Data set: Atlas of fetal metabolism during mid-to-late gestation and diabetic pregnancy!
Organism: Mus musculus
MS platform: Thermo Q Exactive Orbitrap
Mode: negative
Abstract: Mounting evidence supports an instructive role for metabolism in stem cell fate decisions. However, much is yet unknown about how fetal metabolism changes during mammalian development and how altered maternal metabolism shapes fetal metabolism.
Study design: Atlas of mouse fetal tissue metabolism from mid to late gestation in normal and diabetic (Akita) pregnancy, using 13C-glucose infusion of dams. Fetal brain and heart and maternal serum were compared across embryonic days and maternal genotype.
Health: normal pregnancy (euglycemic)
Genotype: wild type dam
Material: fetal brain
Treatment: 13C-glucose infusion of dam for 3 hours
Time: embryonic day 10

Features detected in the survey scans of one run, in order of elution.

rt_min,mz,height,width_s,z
7.54,195.059,8.0e4,18,-
7.54,182.954,7.6e4,83,-
7.54,277.114,6.0e4,15,-
7.54,196.027,5.7e4,18,-
7.54,527.085,5.0e4,19,-
7.54,341.071,4.8e4,43,-
7.54,194.977,4.5e4,27,-
7.54,195.021,4.4e4,15,-
7.54,596.116,4.3e4,12,-
7.54,176.020,3.3e4,22,-
7.54,278.041,3.2e4,15,-
7.54,132.042,2.9e4,12,-
7.54,144.028,2.0e4,24,-
7.59,188.102,1.3e5,21,-
7.59,130.999,8.9e4,9,-
7.59,556.103,7.4e4,12,-
7.59,399.093,7.2e4,18,-
7.59,377.000,5.7e4,12,-
7.59,533.102,4.9e4,15,-
7.59,183.028,4.8e4,56,-
7.59,301.980,4.6e4,48,-
7.59,255.008,4.5e4,12,-
7.59,412.029,4.3e4,15,-
7.59,202.118,3.1e4,12,-
7.59,313.118,3.0e4,12,-
7.59,331.070,2.4e4,18,-
7.59,137.023,2.3e4,22,-
7.64,328.057,1.8e5,15,-
7.64,217.081,1.2e5,21,-
7.64,453.071,1.2e5,12,-
7.64,382.548,1.0e5,15,-
7.64,306.019,8.2e4,12,-
7.64,295.092,5.8e4,15,-
7.64,766.104,5.4e4,18,-
7.64,498.101,5.0e4,12,-
7.64,391.107,4.4e4,15,-
7.69,263.008,2.6e5,21,-
7.69,521.129,1.8e5,12,-
7.69,264.108,1.3e5,21,-
7.69,306.057,1.3e5,12,-
7.69,338.071,1.2e5,21,-
7.69,613.157,1.2e5,12,-
7.69,324.092,9.9e4,18,-
7.69,293.041,9.4e4,9,-
7.69,339.061,7.1e4,15,-
7.69,306.099,5.0e4,15,-
7.69,276.109,4.7e4,27,-
7.69,153.531,3.9e4,15,-
7.69,174.076,3.1e4,18,-
7.69,199.036,2.9e4,18,-
7.69,143.044,2.8e4,18,-
7.69,131.070,2.3e4,21,-
7.74,119.033,2.0e5,76,-
7.74,307.113,1.6e5,24,-
7.74,271.059,1.5e5,18,1
7.74,130.999,1.5e5,12,-
7.74,444.170,1.4e5,18,1
7.74,145.049,1.3e5,42,-
7.74,614.155,1.2e5,12,-
7.74,193.034,1.1e5,27,-
7.74,272.087,1.1e5,30,-
7.74,302.098,1.1e5,15,-
7.74,328.126,1.0e5,24,-
7.74,292.079,6.6e4,24,-
7.74,341.107,5.7e4,24,-
7.74,76.519,4.9e4,18,-
7.74,180.028,3.6e4,42,-
7.74,314.111,3.5e4,15,-
7.74,281.247,3.0e4,42,-
7.74,116.958,2.9e4,27,-
7.79,74.023,2.6e5,9,-
7.79,95.960,2.2e5,12,-
7.79,292.066,1.1e5,24,-
7.79,315.079,1.1e5,33,-
7.79,144.065,9.8e4,27,-
7.79,305.933,8.0e4,9,-
7.79,637.190,7.1e4,15,-
7.79,306.013,7.1e4,15,-
7.79,454.124,7.1e4,15,-
7.79,316.082,5.6e4,24,-
7.79,359.167,5.1e4,18,-
7.79,151.060,4.9e4,18,-
7.79,170.044,4.8e4,42,-
7.79,189.039,4.7e4,54,-
7.79,91.038,4.1e4,654,-
7.79,386.128,3.7e4,12,-
7.79,214.080,3.4e4,15,-
7.79,86.023,2.7e4,33,-
7.79,184.932,2.6e4,18,-
7.84,293.098,2.8e5,21,-
7.84,152.000,2.5e5,24,-
7.84,146.034,1.6e5,21,-
7.84,361.100,1.3e5,18,1
7.84,146.030,1.2e5,27,-
7.84,294.101,1.2e5,21,-
7.84,96.957,1.0e5,15,-
7.84,243.957,9.3e4,21,-
7.84,351.092,7.4e4,24,-
7.84,218.034,7.4e4,24,-
7.84,544.164,7.2e4,15,-
7.84,182.044,7.2e4,15,-
7.84,301.114,6.9e4,24,-
7.84,313.127,6.0e4,21,-
7.84,306.131,5.5e4,18,-
7.84,317.086,4.0e4,30,-
7.84,99.043,3.8e4,48,-
7.84,311.167,3.6e4,67,-
7.84,820.258,3.4e4,12,-
7.89,659.228,2.8e5,21,1
7.89,168.026,2.7e5,24,1
7.89,201.058,2.5e5,18,-
7.89,104.061,2.3e5,18,-
7.89,476.162,2.1e5,18,1
7.89,202.061,1.8e5,18,-
7.89,98.972,1.7e5,21,-
7.89,244.014,1.7e5,21,-
7.89,96.978,1.6e5,15,-
7.89,244.098,1.5e5,21,-
7.89,244.068,1.5e5,21,-
7.89,148.057,1.3e5,21,-
7.89,204.050,1.3e5,18,-
7.89,695.240,1.1e5,15,1
7.89,245.055,1.1e5,21,-
7.89,478.169,9.4e4,18,-
7.89,96.994,9.3e4,18,-
7.89,337.126,8.4e4,30,-
7.89,180.950,8.3e4,27,-
7.89,156.065,7.9e4,24,-
7.89,149.048,7.8e4,18,-
7.89,154.025,6.8e4,18,-
7.89,357.132,6.7e4,27,-
7.89,282.027,5.2e4,42,-
7.89,247.092,4.8e4,33,-
7.89,105.064,4.3e4,15,-
7.89,107.044,4.2e4,15,-
7.89,293.069,4.0e4,21,-
7.89,498.145,3.7e4,15,-
7.89,182.030,3.5e4,18,-
7.89,250.092,3.1e4,15,-
7.89,182.083,3.1e4,15,-
7.89,136.039,2.7e4,36,-
7.94,146.036,2.6e5,24,-
7.94,146.033,2.5e5,12,-
7.94,146.020,1.9e5,24,-
7.94,146.068,1.9e5,21,-
7.94,146.057,1.8e5,18,-
7.94,294.050,1.7e5,18,-
7.94,146.059,1.5e5,18,-
7.94,548.188,1.5e5,15,-
7.94,258.037,1.3e5,15,-
7.94,295.104,1.2e5,21,1
7.94,242.078,1.1e5,21,-
7.94,226.047,1.1e5,24,-
7.94,512.175,9.6e4,18,-
7.94,842.292,8.9e4,18,1
7.94,209.068,5.8e4,24,-
7.94,287.100,5.3e4,21,-
7.94,441.102,5.2e4,12,-
7.94,257.089,5.0e4,12,-
7.94,266.040,4.2e4,27,-
7.94,423.028,4.0e4,18,-
7.94,72.007,3.4e4,33,-
7.94,127.997,3.0e4,57,-
7.94,148.027,2.7e4,18,-
7.94,199.096,2.6e4,21,-
7.94,267.072,2.3e4,15,-
7.99,135.038,1.9e5,9,1
7.99,146.054,1.5e5,15,-
7.99,96.979,1.1e5,15,-
7.99,343.089,7.6e4,18,-
7.99,96.993,6.3e4,30,-
7.99,96.962,5.8e4,18,-
7.99,244.033,5.1e4,15,-
7.99,349.118,4.8e4,21,-
7.99,244.109,4.1e4,18,-
7.99,241.216,3.3e4,154,-
8.04,174.047,2.7e5,15,-
8.04,175.036,2.0e5,18,-
8.04,334.124,1.8e5,18,-
8.04,174.024,1.3e5,15,-
8.04,173.977,1.3e5,18,-
8.04,132.035,1.1e5,15,-
8.04,174.070,1.1e5,18,-
8.04,174.027,8.4e4,18,-
8.04,96.971,8.1e4,27,-
8.04,283.104,8.0e4,15,-
8.04,673.243,7.6e4,12,-
8.04,382.098,7.2e4,15,-
8.04,213.015,6.7e4,18,-
8.04,490.178,6.2e4,18,-
8.04,526.190,5.5e4,15,-
8.04,272.053,3.8e4,12,-
8.04,160.006,2.9e4,24,-
8.04,160.113,2.6e4,15,-
8.04,205.158,2.4e4,273,-
8.09,132.012,1.6e5,21,-
8.09,178.053,1.3e5,18,-
8.09,132.023,1.3e5,15,-
8.09,131.081,1.2e5,18,-
8.09,71.012,1.1e5,51,-
